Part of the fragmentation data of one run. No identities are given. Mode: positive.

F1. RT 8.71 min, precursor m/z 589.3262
Mass | 104.1068 | 128.9532 | 164.9215 | 174.8442 | 179.2173 | 184.8430 | 214.8864 | 226.1257 | 306.3325 | 320.3055 | 489.2864 | 546.9426 | 587.1003
Abundance | 734 | 510 | 747 | 336 | 345 | 381 | 336 | 391 | 395 | 448 | 999 | 357 | 383

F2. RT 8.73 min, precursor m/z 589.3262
Mass | 233.0683 | 295.2306 | 311.2418 | 332.9484 | 372.4166 | 435.1269 | 459.2713 | 477.3567 | 489.1998 | 503.7336 | 504.9038 | 507.0821 | 527.9387 | 529.1907 | 530.3811 | 531.1711 | 532.7217 | 544.4879 | 545.3422 | 546.2216 | 547.1169 | 553.3433 | 557.4583 | 570.5492 | 571.4796 | 572.4619 | 580.1041 | 581.3212
Abundance | 100 | 92 | 85 | 266 | 130 | 81 | 106 | 84 | 202 | 162 | 118 | 133 | 109 | 410 | 372 | 390 | 106 | 84 | 243 | 148 | 190 | 159 | 127 | 329 | 999 | 275 | 92 | 80

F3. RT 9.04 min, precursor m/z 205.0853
Mass | 100.1060
Abundance | 999

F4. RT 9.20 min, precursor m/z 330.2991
Mass | 87.0749 | 148.1467 | 244.2560 | 270.2787 | 270.9701 | 312.2608 | 330.3027
Abundance | 264 | 27 | 412 | 999 | 40 | 56 | 971

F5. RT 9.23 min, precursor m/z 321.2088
Mass | 89.0858 | 99.0344 | 127.1712 | 133.1277 | 135.0832 | 135.9966 | 163.0710 | 177.1180 | 186.9660 | 193.2083 | 195.1538 | 201.1801 | 207.1957 | 210.1889 | 210.9783 | 215.1829 | 259.2662 | 261.2120 | 263.0830 | 265.1933 | 278.1829 | 279.1576 | 280.1569 | 285.1609 | 288.3468 | 289.2598 | 302.0046 | 303.1893
Abundance | 155 | 56 | 101 | 165 | 103 | 76 | 114 | 167 | 63 | 101 | 603 | 45 | 53 | 70 | 50 | 242 | 136 | 184 | 100 | 49 | 89 | 62 | 127 | 177 | 40 | 62 | 45 | 999

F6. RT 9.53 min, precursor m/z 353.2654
Mass | 110.9610 | 123.1234 | 151.1162 | 171.1261 | 173.1340 | 218.0226 | 219.1786 | 221.1080 | 230.1793 | 254.2875 | 261.2105 | 267.9652 | 269.0143 | 270.2926 | 279.1330 | 291.1629 | 292.2009 | 293.1465 | 294.1327 | 295.0155 | 295.9850 | 309.2222 | 312.0179 | 323.2625 | 324.2187 | 325.3048 | 335.2164 | 336.3471
Abundance | 64 | 44 | 85 | 209 | 115 | 112 | 71 | 50 | 113 | 69 | 45 | 84 | 72 | 132 | 78 | 46 | 58 | 170 | 75 | 69 | 92 | 132 | 70 | 71 | 48 | 51 | 999 | 135

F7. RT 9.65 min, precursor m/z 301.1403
Mass | 91.1253 | 126.1164 | 129.0966 | 155.1027 | 184.1512 | 186.2142 | 201.1166 | 214.2004 | 215.2349 | 219.0948 | 227.1615 | 237.0939 | 240.2875 | 241.0437 | 243.1555 | 245.0453 | 258.1209 | 259.2188 | 282.3336 | 283.2620 | 284.2425
Abundance | 38 | 32 | 40 | 33 | 43 | 32 | 100 | 37 | 30 | 68 | 79 | 42 | 282 | 167 | 57 | 268 | 38 | 106 | 999 | 601 | 51

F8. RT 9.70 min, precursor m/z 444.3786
Mass | 92.1087 | 108.8840 | 128.9534 | 184.8938 | 185.1534 | 190.1311 | 271.2816 | 300.1433 | 304.9187 | 311.2924 | 325.3303
Abundance | 113 | 122 | 160 | 118 | 999 | 112 | 146 | 388 | 112 | 142 | 231

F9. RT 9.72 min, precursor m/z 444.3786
Mass | 157.1933 | 185.1591 | 216.0939 | 255.2257 | 260.2369 | 298.1975 | 304.3694 | 324.2855 | 325.3412 | 338.7786 | 341.1499 | 346.1941 | 354.1783 | 358.9600 | 359.9396 | 362.9682 | 381.0551 | 384.3091 | 386.1456 | 387.0474 | 388.3916 | 400.0454 | 409.0848 | 414.8053 | 416.2446 | 425.4137 | 426.2881 | 427.2856
Abundance | 121 | 999 | 99 | 104 | 113 | 87 | 104 | 402 | 381 | 116 | 82 | 155 | 81 | 96 | 222 | 247 | 175 | 279 | 181 | 113 | 164 | 304 | 254 | 139 | 227 | 139 | 715 | 805

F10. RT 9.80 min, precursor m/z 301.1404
Mass | 245.0787 | 301.1415
Abundance | 10 | 999

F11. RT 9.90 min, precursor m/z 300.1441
Mass | 112.1136 | 116.0831 | 168.0675 | 171.1774 | 199.0261 | 211.0652 | 214.9988 | 221.2108 | 240.1341 | 240.9803 | 242.1494 | 243.1176 | 253.0797 | 254.1230 | 256.2628 | 258.9843 | 262.1136 | 264.2768 | 268.2467 | 272.2991 | 282.2496 | 283.2042
Abundance | 24 | 49 | 42 | 23 | 26 | 37 | 33 | 20 | 41 | 20 | 40 | 57 | 35 | 44 | 31 | 45 | 21 | 52 | 99 | 312 | 999 | 306

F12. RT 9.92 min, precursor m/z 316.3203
Mass | 100.0964 | 188.0117 | 213.1062 | 231.0318 | 240.2269 | 256.1090 | 257.0896 | 257.9175 | 270.1155 | 271.2785 | 272.3032 | 274.7871 | 281.1729 | 296.3422 | 297.2645 | 298.2584 | 299.1654
Abundance | 27 | 43 | 25 | 44 | 137 | 71 | 50 | 23 | 53 | 273 | 63 | 40 | 24 | 48 | 999 | 736 | 229

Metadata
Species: Homo sapiens
Study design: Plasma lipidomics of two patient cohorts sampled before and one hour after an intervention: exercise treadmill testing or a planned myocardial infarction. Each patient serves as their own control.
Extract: modified Folch chloroform/methanol
Method: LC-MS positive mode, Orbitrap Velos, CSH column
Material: plasma
Project: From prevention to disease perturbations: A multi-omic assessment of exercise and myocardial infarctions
